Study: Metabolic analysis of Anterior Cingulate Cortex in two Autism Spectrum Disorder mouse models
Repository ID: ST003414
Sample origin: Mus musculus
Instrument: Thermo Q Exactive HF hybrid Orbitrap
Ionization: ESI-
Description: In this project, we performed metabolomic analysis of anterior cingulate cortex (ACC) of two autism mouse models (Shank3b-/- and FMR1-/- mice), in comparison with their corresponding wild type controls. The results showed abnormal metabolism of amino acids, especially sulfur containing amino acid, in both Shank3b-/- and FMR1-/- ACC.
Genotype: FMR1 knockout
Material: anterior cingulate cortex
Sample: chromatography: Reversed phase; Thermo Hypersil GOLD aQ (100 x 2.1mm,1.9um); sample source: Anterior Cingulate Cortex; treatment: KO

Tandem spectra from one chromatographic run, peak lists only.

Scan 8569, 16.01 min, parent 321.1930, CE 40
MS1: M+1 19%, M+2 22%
{"msms": [[76.970, 39], [94.981, 4], [134.995, 4], [150.989, 9], [156.818, 4], [164.909, 5], [287.151, 5], [302.281, 5], [303.183, 41], [321.193, 100]]}

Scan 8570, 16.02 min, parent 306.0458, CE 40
{"msms": [[131.014, 50], [158.206, 37], [174.024, 86], [175.021, 100], [202.987, 35], [288.035, 81], [302.275, 71], [302.311, 62]]}

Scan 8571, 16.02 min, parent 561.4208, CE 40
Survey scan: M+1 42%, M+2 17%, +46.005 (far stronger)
{"msms": [[181.012, 11], [302.307, 39], [537.949, 13], [561.420, 100]]}

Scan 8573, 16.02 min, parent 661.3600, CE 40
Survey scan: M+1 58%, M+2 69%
{"msms": [[75.288, 81], [76.299, 78], [120.806, 85], [129.632, 100], [145.319, 84], [175.098, 92], [241.557, 86]]}

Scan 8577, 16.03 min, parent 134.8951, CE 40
{"msms": [[92.967, 1], [99.926, 6], [120.977, 2], [134.895, 100]]}

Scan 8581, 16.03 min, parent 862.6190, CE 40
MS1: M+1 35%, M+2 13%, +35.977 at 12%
{"msms": [[78.959, 98], [239.002, 54], [281.249, 100], [283.265, 64], [302.305, 86], [309.833, 50], [329.237, 52], [351.294, 54], [425.247, 65], [727.524, 72]]}

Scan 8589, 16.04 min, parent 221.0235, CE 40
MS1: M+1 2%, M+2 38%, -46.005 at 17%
{"msms": [[87.007, 2], [88.006, 2], [89.002, 9], [177.017, 3], [203.014, 3], [221.024, 100]]}

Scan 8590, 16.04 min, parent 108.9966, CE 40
{"msms": [[60.975, 6], [76.970, 100], [90.986, 5], [94.981, 25], [108.997, 34]]}

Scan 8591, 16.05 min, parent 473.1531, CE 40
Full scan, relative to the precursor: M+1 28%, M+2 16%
{"msms": [[50.051, 7], [228.929, 20], [257.824, 7], [270.923, 8], [302.270, 15], [302.309, 16], [423.112, 14], [455.143, 10], [459.131, 8], [463.703, 7], [473.154, 100]]}

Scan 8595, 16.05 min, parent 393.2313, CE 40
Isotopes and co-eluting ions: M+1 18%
{"msms": [[61.035, 20], [63.019, 20], [149.009, 98], [361.203, 47], [379.215, 100], [393.233, 56]]}

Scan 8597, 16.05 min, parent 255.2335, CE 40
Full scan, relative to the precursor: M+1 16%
{"msms": [[193.026, 1], [255.234, 100]]}

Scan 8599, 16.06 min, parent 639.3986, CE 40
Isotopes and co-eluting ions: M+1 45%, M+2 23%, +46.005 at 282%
{"msms": [[224.972, 2], [302.311, 3], [347.118, 2], [363.149, 31], [379.144, 5], [381.161, 2], [395.175, 100], [607.365, 2], [639.398, 28]]}

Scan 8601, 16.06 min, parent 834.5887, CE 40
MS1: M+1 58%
{"msms": [[78.959, 100], [86.005, 11], [125.001, 16], [129.913, 12], [136.986, 14], [152.996, 60], [216.237, 10], [255.234, 70], [281.250, 62], [283.265, 97], [419.262, 60], [574.993, 13], [669.266, 13], [699.505, 21], [747.486, 33]]}

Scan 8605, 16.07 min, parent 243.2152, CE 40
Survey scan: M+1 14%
{"msms": [[61.059, 7], [62.985, 6], [76.893, 7], [91.015, 6], [102.924, 6], [106.054, 8], [141.929, 15], [142.925, 26], [227.185, 9], [243.216, 100]]}

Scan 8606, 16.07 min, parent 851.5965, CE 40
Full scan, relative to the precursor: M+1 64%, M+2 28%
{"msms": [[78.959, 14], [363.151, 36], [548.399, 15], [607.370, 100], [667.890, 15], [851.590, 57]]}

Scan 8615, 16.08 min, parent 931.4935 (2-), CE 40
{"msms": [[187.138, 12], [255.751, 15], [290.089, 37], [368.190, 14], [520.184, 13], [535.844, 13], [572.543, 13], [931.492, 100], [1494.410, 17]]}

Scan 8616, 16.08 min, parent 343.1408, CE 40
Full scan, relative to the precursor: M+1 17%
{"msms": [[51.020, 10], [99.927, 17], [110.099, 12], [173.944, 18], [177.903, 25], [302.275, 27], [343.141, 100]]}

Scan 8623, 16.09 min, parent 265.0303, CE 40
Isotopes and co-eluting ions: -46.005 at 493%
{"msms": [[55.027, 12], [96.960, 22], [103.112, 12], [104.062, 11], [116.152, 12], [131.014, 25], [133.009, 100], [172.959, 12], [209.257, 13], [221.023, 22], [249.096, 13], [265.032, 36]]}

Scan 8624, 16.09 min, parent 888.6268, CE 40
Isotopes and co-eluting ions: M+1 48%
{"msms": [[96.960, 91], [302.279, 98], [404.730, 40], [620.766, 36], [888.618, 100]]}

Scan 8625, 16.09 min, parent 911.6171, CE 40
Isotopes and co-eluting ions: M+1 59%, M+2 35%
{"msms": [[129.905, 26], [174.175, 25], [302.289, 100], [547.917, 26], [851.594, 35], [856.992, 29], [864.818, 25]]}

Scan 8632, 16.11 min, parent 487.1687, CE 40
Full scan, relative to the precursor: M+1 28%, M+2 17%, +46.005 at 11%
{"msms": [[228.931, 13], [242.945, 15], [284.938, 14], [302.279, 13], [337.388, 9], [423.114, 15], [439.109, 10], [455.143, 17], [473.142, 9], [487.170, 100]]}

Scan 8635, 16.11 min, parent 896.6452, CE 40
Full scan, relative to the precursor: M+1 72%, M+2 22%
{"msms": [[120.926, 29], [149.130, 35], [245.818, 32], [283.266, 90], [284.993, 35], [331.265, 100], [351.163, 37], [489.356, 36], [822.598, 57]]}

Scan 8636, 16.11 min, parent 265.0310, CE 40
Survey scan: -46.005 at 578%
{"msms": [[96.960, 28], [131.014, 16], [133.009, 100], [144.984, 16], [265.032, 16]]}

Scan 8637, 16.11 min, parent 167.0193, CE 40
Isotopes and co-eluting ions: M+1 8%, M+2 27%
{"msms": [[68.996, 15], [134.993, 22], [147.025, 100], [153.004, 18]]}

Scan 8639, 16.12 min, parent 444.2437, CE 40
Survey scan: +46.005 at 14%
{"msms": [[50.097, 16], [58.445, 15], [89.785, 17], [143.916, 15], [348.334, 16], [444.246, 100]]}

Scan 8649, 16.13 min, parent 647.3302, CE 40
{"msms": [[52.945, 17], [66.088, 14], [78.959, 37], [152.996, 34], [255.233, 100], [302.275, 34], [302.315, 28], [391.225, 39], [461.122, 16], [533.381, 16], [551.147, 18], [647.329, 67]]}

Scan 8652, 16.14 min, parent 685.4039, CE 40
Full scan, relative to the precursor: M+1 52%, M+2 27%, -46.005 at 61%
{"msms": [[140.158, 3], [146.054, 3], [195.108, 3], [210.955, 7], [228.930, 4], [302.298, 5], [363.149, 36], [365.129, 9], [381.160, 100], [423.115, 8], [441.128, 8], [625.384, 50]]}

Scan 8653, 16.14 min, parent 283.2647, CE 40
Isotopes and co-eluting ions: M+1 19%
{"msms": [[70.816, 1], [283.265, 100]]}

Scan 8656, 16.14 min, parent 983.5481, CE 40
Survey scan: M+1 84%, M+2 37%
{"msms": [[115.921, 100], [130.945, 31], [302.296, 29], [518.389, 9], [541.733, 8], [776.928, 8]]}

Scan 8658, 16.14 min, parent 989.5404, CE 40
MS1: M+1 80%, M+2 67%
{"msms": [[274.941, 10], [459.450, 10], [501.093, 100], [727.307, 16], [743.255, 10], [745.312, 23]]}
